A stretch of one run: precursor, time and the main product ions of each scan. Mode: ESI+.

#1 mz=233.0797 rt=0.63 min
strong (>30%): 233.0792
medium (5-30%): 84.9581 88.0883 120.0701 134.9705 142.0854 144.9572 161.9964 162.9673 163.0285 174.9922 191.0583 209.0128 210.0783

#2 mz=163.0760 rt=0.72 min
strong (>30%): 84.9594 105.0326 163.0773
medium (5-30%): 77.0400 78.9509 95.0493 102.9710 106.0359 106.9435 134.9670 138.0682 140.0073 145.0480 145.9295

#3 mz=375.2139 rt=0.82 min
strong (>30%): 375.2162
medium (5-30%): 149.0586 193.1338 200.1004 229.1195 252.1098 285.1777 305.1362 373.1974
weak (<5%): 105.0324 124.0634 139.0529 175.0847 306.1375

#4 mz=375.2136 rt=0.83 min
strong (>30%): 375.2121
medium (5-30%): 123.0528 149.0607 215.1022 285.1855 286.1872 373.1949
weak (<5%): 177.0666 185.0915 205.1278 213.0916 238.0184 284.1762 290.0554

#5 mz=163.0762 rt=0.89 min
strong (>30%): 84.9595 105.0328 163.0782
medium (5-30%): 100.9893 102.9729 106.0392 106.9374 116.9765 118.9790 121.0221 127.0728 134.9483 145.0193 152.9941

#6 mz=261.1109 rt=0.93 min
strong (>30%): 246.1357 261.1113
medium (5-30%): 86.0968 97.9684 112.0711 131.0580 132.1073 142.0863 149.9661 191.0206 193.9891 200.1087 201.1182 228.1267

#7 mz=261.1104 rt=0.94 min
strong (>30%): 246.1385 261.1123
medium (5-30%): 87.0474 115.0348 126.0567 130.9774 162.9692 179.0049 182.1219 189.1324 200.1325 200.9860 209.1590 244.1152

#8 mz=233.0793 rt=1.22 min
strong (>30%): 84.9585 233.0807
medium (5-30%): 105.0343 128.1066 133.1051 143.0013 144.9566 146.9984 152.0426 163.9703 167.0222 170.9926 174.9887 193.0040

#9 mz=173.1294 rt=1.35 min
strong (>30%): 84.9589 114.0931 131.1189 173.1303
medium (5-30%): 83.0488 102.0628 102.9709 106.0276 130.9467 132.1044 145.1060 149.9405 155.0728 156.1376

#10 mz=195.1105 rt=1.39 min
strong (>30%): 195.1078
medium (5-30%): 84.9598 117.0385 122.9715 124.0640 130.9573 131.0063 135.0435 138.9138 140.1208 160.9923 167.0305 170.9476 171.0033

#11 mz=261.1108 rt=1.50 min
strong (>30%): 261.1134
medium (5-30%): 85.0493 97.9678 116.0338 116.9988 118.9431 171.1125 201.1899 207.1326 214.1460 216.0455 228.1474 240.0829 244.1258

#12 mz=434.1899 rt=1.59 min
strong (>30%): 434.1937
medium (5-30%): 105.0297 127.0901 158.9644 169.0966 183.1085 195.0682 247.1689 257.1503 281.0033 323.1626 327.1675 337.1041 364.9995

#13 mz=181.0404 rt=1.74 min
strong (>30%): 97.9701 159.9697
medium (5-30%): 99.0031 105.0316 113.9635 124.0292 131.9842 140.9743 141.9346 141.9584 145.9346 147.0583 149.1130 173.0421

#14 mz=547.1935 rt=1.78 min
strong (>30%): 337.1073
medium (5-30%): 148.0883 164.8682 190.9683 192.9728 233.0758 244.0874 332.8707 332.9348 337.0658 338.1129 358.9177 485.5215 536.9913

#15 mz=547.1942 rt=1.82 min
strong (>30%): 337.1072
medium (5-30%): 130.8892 233.0825 295.0900 299.0632 305.0075 323.0129 337.0624 338.1085 338.9711 378.0169 386.0009 410.4786 411.9677

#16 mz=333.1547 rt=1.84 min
strong (>30%): 149.0602
medium (5-30%): 105.0334 150.0626
weak (<5%): 106.0374 233.0777

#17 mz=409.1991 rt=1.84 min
strong (>30%): 409.1982
medium (5-30%): 105.0756 140.9861 149.0663 160.0866 171.0361 184.8572 199.1029 223.8306 243.8056 279.0789 282.9423 337.1648 357.1186

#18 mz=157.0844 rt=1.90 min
strong (>30%): 157.0843
medium (5-30%): 81.0635 86.9388 88.0757 97.0652 109.9919 112.1094 116.0678 120.0283 128.0200 137.0214 139.0439 139.0752 140.9857

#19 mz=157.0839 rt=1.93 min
strong (>30%): 157.0827
medium (5-30%): 81.0688 84.9587 91.9413 97.0582 101.0590 102.0597 111.0629 111.0811 114.0568 115.0322 137.0262 142.9839 153.0408

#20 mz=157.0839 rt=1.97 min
strong (>30%): 157.0846
medium (5-30%): 80.0353 106.0282 110.9606 111.0058 112.0740 125.9832 131.0003 133.9793 136.9520 138.0579 141.0562 148.9947 153.9528

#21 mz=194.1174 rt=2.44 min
strong (>30%): 135.0423 194.1164
medium (5-30%): 84.9616 95.0810 107.0466 118.0963 123.0937 128.9378 145.0491 147.0023 157.0835 164.0816 164.9803 184.0956

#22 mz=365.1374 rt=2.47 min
strong (>30%): 365.1382
medium (5-30%): 143.0795 157.0850 160.1024 167.0699 173.0499 184.1697 192.9790 211.0953 229.1040 233.0790 234.0740 316.1630 346.1844

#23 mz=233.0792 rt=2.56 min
strong (>30%): 233.0785
medium (5-30%): 82.0655 84.9586 86.0958 101.0490 105.0349 114.0895 139.1188 144.0788 177.0574 187.1427 192.0696 215.1262 216.1133

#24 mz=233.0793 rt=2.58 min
strong (>30%): 233.0802
medium (5-30%): 84.0802 84.9583 86.0952 110.0576 113.0366 123.0434 125.0912 126.0535 142.0860 163.0300 187.1427 202.0768 202.1199

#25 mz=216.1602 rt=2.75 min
strong (>30%): 198.1515 216.1614
medium (5-30%): 86.0595 87.0434 93.0681 95.0864 100.0749 105.0332 130.1247 157.0873 161.1084 169.0891 198.0867 198.1211

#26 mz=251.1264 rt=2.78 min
strong (>30%): 251.1276
medium (5-30%): 86.0974 107.0479 133.0768 142.0802 184.0580 193.0622 193.1306 193.1680 235.1734 236.1725
weak (<5%): 87.0409 115.0409 234.1492

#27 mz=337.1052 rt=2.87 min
strong (>30%): 337.1051
medium (5-30%): 121.0636 137.0429 221.1711 234.0827 335.1924 335.2357
weak (<5%): 114.0914 124.0760 144.0806 233.1054 317.1709 319.1986 321.2195

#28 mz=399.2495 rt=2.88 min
strong (>30%): 399.2498
medium (5-30%): 249.1590 267.1719 381.2368
weak (<5%): 123.0911 151.0865 179.1529 207.1528 221.1656 235.1475 250.1621 268.1722 397.2281 397.2662

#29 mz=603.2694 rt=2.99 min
strong (>30%): 227.0609 245.0700 263.0819 415.1642
medium (5-30%): 153.0220 171.0331 191.0383 209.0510 416.1689
weak (<5%): 189.0452 228.0628 246.0743 417.1732 433.1764

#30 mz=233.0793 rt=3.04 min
strong (>30%): 233.0826
medium (5-30%): 81.0742 99.0415 105.0308 107.0857 127.0733 133.0885 152.0034 164.0707 166.1618 185.0529 197.0474 211.0637 213.0104

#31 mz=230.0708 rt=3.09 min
strong (>30%): 105.0335 150.0635
medium (5-30%): 77.0386 106.0370 149.0600 160.9919 163.0285 179.0024 197.0131 207.0557 215.0237 225.0656 230.0714
weak (<5%): 181.0375

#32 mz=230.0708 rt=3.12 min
strong (>30%): 105.0334 106.0368 149.0602 150.0639
medium (5-30%): 77.0384 145.0161 151.0653 160.9935 163.0291 179.0022 181.0399 197.0133 215.0234 230.0688

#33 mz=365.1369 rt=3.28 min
strong (>30%): 365.1384
medium (5-30%): 105.0335 162.0606 191.1082 197.0128 253.2266 261.1729 301.1984 321.2570 322.1757 347.2762 363.1888 363.2360 363.2701

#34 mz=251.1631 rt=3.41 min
strong (>30%): 182.0509 251.1624
medium (5-30%): 134.0477 183.0531 233.1547
weak (<5%): 123.0400 125.0964 126.0930 167.0304 184.0455 191.0242 194.0506 206.1552 238.1084

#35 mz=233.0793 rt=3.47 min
strong (>30%): 233.0818
medium (5-30%): 105.0350 129.0281 137.0591 155.1053 160.9918 176.0897 186.0859
weak (<5%): 95.0578 115.0070 118.0611 161.0899 189.0391 207.0378

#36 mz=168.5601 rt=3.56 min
strong (>30%): 105.0350
medium (5-30%): 112.9906 115.0055 131.0021 133.0169 148.0431 151.0273 157.1587 166.0564
weak (<5%): 77.0385 95.0493 113.0573 157.0512 165.0538

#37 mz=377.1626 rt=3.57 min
strong (>30%): 258.1024
medium (5-30%): 105.0332 160.9910 179.0005 197.0120 197.0856 206.0916 215.0255 295.0898 341.2490
weak (<5%): 105.0712 147.9812 171.1177 375.2091

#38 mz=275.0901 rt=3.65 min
strong (>30%): 275.0909
medium (5-30%): 91.0556 105.0319 110.0965 112.0830 121.0997 123.0825 139.0054 186.1424 191.0518 199.1272 209.0485 261.0725 266.1390

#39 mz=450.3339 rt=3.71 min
strong (>30%): 95.0592 450.3368
medium (5-30%): 95.0866 105.0358 112.0857 124.0811 131.0898 154.1004 164.0323 171.1160 175.1007 190.1706 204.0485 430.3121

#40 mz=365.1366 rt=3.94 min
strong (>30%): 365.1393
medium (5-30%): 91.0532 109.1002 159.0775 180.1412 186.1257 197.0179 302.2115 330.6886 333.2135 334.1780 347.2529 363.2108 363.2512

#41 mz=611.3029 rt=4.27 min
strong (>30%): 611.3046
medium (5-30%): 91.0557 93.0648 97.1002 105.0698 119.0848 125.0975 146.0254 167.0872 211.0995 227.1261 248.0638 266.0715 337.1086

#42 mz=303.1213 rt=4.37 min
strong (>30%): 142.1603 303.1230
medium (5-30%): 104.0700 114.0562 115.0417 116.0729 131.0697 132.0322 132.0674 142.0721 153.0856 175.0399 285.1958 295.1501

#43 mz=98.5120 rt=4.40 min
strong (>30%): 77.5018 87.0049 96.4881 96.5175 96.5312

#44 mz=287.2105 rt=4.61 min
strong (>30%): 268.2646 287.2114
medium (5-30%): 83.0515 83.0890 105.0365 147.9772 169.0854 172.0595 195.0110 202.0831 228.0824 250.2051 251.1704 285.1915

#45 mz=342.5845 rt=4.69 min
strong (>30%): 105.0333 149.0603 283.0277
medium (5-30%): 77.0380 106.0362 150.0623 163.0764 212.9871 239.0001 265.0147 267.0167 284.0329 285.0266
weak (<5%): 150.9830

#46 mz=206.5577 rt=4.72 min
strong (>30%): 105.0341 160.9922
medium (5-30%): 77.0376 106.0360 110.0938 117.0032 147.9823 179.0011 197.0117 204.0578
weak (<5%): 80.0499 146.0375 184.0063 198.0155

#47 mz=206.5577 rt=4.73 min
strong (>30%): 105.0337
medium (5-30%): 77.0391 106.0358 160.9936 179.0036 195.0522 197.0143
weak (<5%): 94.0628 141.0672 152.0638 163.1008 200.0521 204.0535 204.9847

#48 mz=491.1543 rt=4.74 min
strong (>30%): 334.0987
medium (5-30%): 85.0271 105.0334 149.0587 160.9909 179.0031 197.0123 215.0206 335.1001 336.0912 475.1057
weak (<5%): 139.1142 159.1156 371.0771

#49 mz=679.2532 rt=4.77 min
strong (>30%): 337.1036 365.1355
medium (5-30%): 149.0599 160.9922 184.0607 227.0592 245.1432 327.0575 338.1185 366.1403 419.2863 619.2214 620.2291 677.4180

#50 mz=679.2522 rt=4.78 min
strong (>30%): 337.1067 365.1370
medium (5-30%): 121.1021 149.0649 160.9918 179.0003 338.1128 366.1379 411.2474 619.2266 676.4656 677.4268
weak (<5%): 123.0431 389.1673

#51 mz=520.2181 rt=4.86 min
strong (>30%): 149.0607
medium (5-30%): 77.0399 105.0321 150.0622 184.0769 193.0825 337.1323
weak (<5%): 99.0429 106.0351 123.0776 163.1484 319.0605 351.2148 407.0678

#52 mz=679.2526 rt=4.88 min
strong (>30%): 337.1085 365.1380
medium (5-30%): 127.0070 292.2310 366.1429 676.4725
weak (<5%): 137.0914 242.0621 365.2272 367.1810 509.2859 548.2880 659.4019 675.4217

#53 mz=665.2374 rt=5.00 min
strong (>30%): 337.1063 351.1222
medium (5-30%): 338.1082 352.1271
weak (<5%): 124.0841 177.1138 337.0316 339.1106

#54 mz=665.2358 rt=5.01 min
strong (>30%): 337.1054 351.1210
medium (5-30%): 338.1086 352.1260
weak (<5%): 89.0601 155.0995 177.1160 353.1246

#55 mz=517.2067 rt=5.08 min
strong (>30%): 149.0610
medium (5-30%): 105.0332 150.0627 193.0874
weak (<5%): 113.0607 194.0930

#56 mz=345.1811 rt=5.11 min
strong (>30%): 345.1835
medium (5-30%): 105.0330 163.0759 289.1207
weak (<5%): 86.1072 141.1313 175.0101 190.1589 215.0443 255.1254 267.0428 273.2535 307.0966 330.2588

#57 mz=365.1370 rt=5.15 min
strong (>30%): 365.1344
medium (5-30%): 77.0374 105.0304 141.1284 149.0616 163.0749 187.0251 198.1000 253.1447 297.1324 307.0785 327.2001 363.2530 363.3351

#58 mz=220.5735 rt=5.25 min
strong (>30%): 105.0332
medium (5-30%): 77.0384 82.0373 95.0477 132.9773 135.0452 150.9864 160.9947 165.0580 179.0032 182.9780 197.0136 210.0632 215.0218

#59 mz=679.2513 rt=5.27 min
strong (>30%): 337.1057 365.1377
medium (5-30%): 338.1092 366.1421
weak (<5%): 163.0748 339.1053

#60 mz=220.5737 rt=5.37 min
strong (>30%): 105.0334
medium (5-30%): 77.0377 95.0497 106.0378 160.9934 179.0002 197.0131 215.0235
weak (<5%): 96.9392 116.9984 150.9836 161.9947 165.0009 212.9864

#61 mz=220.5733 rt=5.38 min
strong (>30%): 105.0333
medium (5-30%): 77.0402 95.0490 106.0368 150.9869 160.9933 163.0754 165.9955 179.0034 196.9505 197.0142 198.0126 209.0683 215.0240

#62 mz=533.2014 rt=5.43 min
strong (>30%): 105.0334 163.0760 362.1293
medium (5-30%): 160.9917 179.0022 197.0130 215.0231 301.1104 363.1313 399.1115 503.1389
weak (<5%): 106.0363 381.1028 504.1454

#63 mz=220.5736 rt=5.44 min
strong (>30%): 105.0334 179.0029
medium (5-30%): 77.0381 81.0323 95.0480 105.0076 106.0383 116.9990 160.9910 163.0769 197.0139 215.0246
weak (<5%): 104.9929 168.9986

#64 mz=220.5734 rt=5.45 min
strong (>30%): 105.0335
medium (5-30%): 77.0383 95.0481 160.9954 163.0736 179.0040 180.0042 197.0132 209.0693 215.0244
weak (<5%): 91.0515 119.0924 191.0230 213.1011

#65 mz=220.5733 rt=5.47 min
strong (>30%): 105.0339
medium (5-30%): 77.0365 95.0522 106.0331 136.9670 150.9870 160.9901 163.0785 179.0009 197.0134 215.0214
weak (<5%): 160.9696 182.9901 209.0196

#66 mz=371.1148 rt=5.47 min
strong (>30%): 105.0333 163.0755
medium (5-30%): 77.0373 164.0798
weak (<5%): 95.0476 106.0378 293.0309 311.0589

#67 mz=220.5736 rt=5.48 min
strong (>30%): 105.0329
medium (5-30%): 77.0374 81.0319 95.0489 106.0394 132.9721 150.9858 160.9947 163.0780 179.0019 197.0135 215.0243
weak (<5%): 153.9930 214.9910

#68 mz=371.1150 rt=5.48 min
strong (>30%): 105.0333 163.0769
medium (5-30%): 77.0384 106.0383
weak (<5%): 95.0498 164.0775 341.0343

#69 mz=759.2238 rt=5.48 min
strong (>30%): 435.0890 437.0858
medium (5-30%): 105.0330 133.0870 160.9904 163.0754 179.0005 197.0123 215.0226 381.0989 399.1113 417.0775 436.0909 438.0910

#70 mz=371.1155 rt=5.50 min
strong (>30%): 105.0332 163.0761
medium (5-30%): 106.0373
weak (<5%): 77.0343 81.0677 95.0499 109.0656 127.0817 164.0803 165.0810 197.0186 209.0633 233.0058 311.0566

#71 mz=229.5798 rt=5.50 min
strong (>30%): 105.0333 197.0115 215.0245
medium (5-30%): 93.9533 101.0233 160.9940 163.0764 179.0000 196.9877 209.0780 216.0293 218.0654
weak (<5%): 106.0390 117.9553

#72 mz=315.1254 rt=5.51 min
strong (>30%): 105.0330 149.0603
medium (5-30%): 150.0622
weak (<5%): 77.0380 82.9797 86.0602 95.0510 106.0400 139.1235 141.1351 148.9257 148.9935 185.0427 245.2215

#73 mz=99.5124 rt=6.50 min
strong (>30%): 88.0071 96.0107 97.0086
medium (5-30%): 84.9442 88.9972 97.0318

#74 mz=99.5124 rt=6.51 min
strong (>30%): 88.0032 97.0103
medium (5-30%): 83.9968 87.0048 88.0223 96.0082 97.0281 98.0099

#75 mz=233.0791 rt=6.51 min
strong (>30%): 233.0796
medium (5-30%): 101.0414 109.0717 110.8838 116.0765 133.9785 150.9708 176.9825 178.0133 187.0049 190.0899 194.1229 211.0362 220.1404

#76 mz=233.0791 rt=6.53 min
strong (>30%): 233.0797
medium (5-30%): 78.9837 91.0527 95.0809 116.9775 149.1098 157.9759 160.9789 166.9885 183.0233 187.0038 191.9941 197.0108 205.9962

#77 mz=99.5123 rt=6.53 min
strong (>30%): 78.9990 88.0002 97.0071 98.0068

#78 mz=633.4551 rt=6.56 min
strong (>30%): 633.4587
weak (<5%): 113.1299 119.0920 121.0343 132.0894 169.0155 171.0876 253.1417 295.1080 315.1284 325.1985 337.1126 471.3325 631.4139

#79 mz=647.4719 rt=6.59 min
strong (>30%): 337.1049 647.4734
medium (5-30%): 87.0428 163.1043 499.3377 645.5563
weak (<5%): 150.1353 159.1172 159.1417 173.0458 183.0843 219.1335 262.2295 338.1092

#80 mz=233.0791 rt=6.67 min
strong (>30%): 233.0797
medium (5-30%): 99.1152 113.9654 115.9633 116.9716 126.9701 129.9789 131.0044 134.9643 164.9877 178.9647 190.0377 208.0135 221.1443

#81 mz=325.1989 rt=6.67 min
strong (>30%): 325.1970
medium (5-30%): 77.0053 91.0537 97.0686 115.0599 137.1380 138.0645 269.1332 292.2770
weak (<5%): 95.0872 98.9822 131.0925 170.1125 234.7365

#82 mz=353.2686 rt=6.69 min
strong (>30%): 353.2696
medium (5-30%): 90.0533 117.0804 121.0988 141.1092 149.0645 163.1135 167.0117 217.1492 218.0348 223.0864 313.2978 331.3009 351.2105

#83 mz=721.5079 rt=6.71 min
strong (>30%): 721.5115
medium (5-30%): 719.4419
weak (<5%): 87.0485 93.0765 121.0308 193.1013 194.1603 313.0805 314.2046 365.2215 407.2090 480.2733 717.5430 718.4106

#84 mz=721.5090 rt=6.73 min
strong (>30%): 721.5051
medium (5-30%): 81.0692 158.0697 182.1139 195.1006 210.0488 227.1451 291.1902 329.2023 345.2368 555.2194 717.5660 719.3930 719.4692

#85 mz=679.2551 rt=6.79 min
strong (>30%): 337.1060 365.1354 677.4811
medium (5-30%): 133.0812 223.0958 241.1917 338.1111 339.1605 366.0952 366.1433 403.2834 411.0175 514.4070 644.4802

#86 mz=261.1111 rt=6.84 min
strong (>30%): 261.1138
medium (5-30%): 83.0844 89.0564 109.1035 115.9635 116.0771 131.0018 139.0717 162.1283 172.0869 174.9756 235.8934 245.2300
weak (<5%): 146.0426

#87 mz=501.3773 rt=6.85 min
strong (>30%): 501.3776
medium (5-30%): 261.1099 498.2766 499.3698
weak (<5%): 124.0859 173.1341 197.0811 201.9917 327.2518 385.2942 415.8189 431.2450 445.3874 499.3163

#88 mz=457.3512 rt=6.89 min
strong (>30%): 457.3528
medium (5-30%): 101.0578 123.0780 133.1014 135.0545 143.0889 145.0971 169.0668 196.0914 282.2174 286.2198 414.9879 435.0898 437.3425

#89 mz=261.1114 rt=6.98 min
strong (>30%): 261.1145
medium (5-30%): 116.9702 128.9368 149.9445 219.1978 220.0230 225.8793 241.0408 257.7458
weak (<5%): 212.8770

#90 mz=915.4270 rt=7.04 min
strong (>30%): 601.3128 602.3168
medium (5-30%): 179.0710 229.9216 245.9365 247.9334 250.9151 259.0352 315.0995 499.2437 527.2368 545.2480 677.9756 789.9933

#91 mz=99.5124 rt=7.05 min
strong (>30%): 88.0044 97.0090 98.0063
medium (5-30%): 77.9974 89.0036 92.9989
weak (<5%): 78.9993 83.9969 88.0902 96.0098

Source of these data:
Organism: Homo sapiens
Acquired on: maXis
Study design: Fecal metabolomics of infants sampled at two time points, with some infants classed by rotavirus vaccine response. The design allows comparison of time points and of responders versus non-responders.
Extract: ethanol extraction
Material: stool
Recent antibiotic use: <1 month
Clinical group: rotavirus vaccine non-responder
Title: CMI - UVA Fecal Metabolomics 10.11.2018
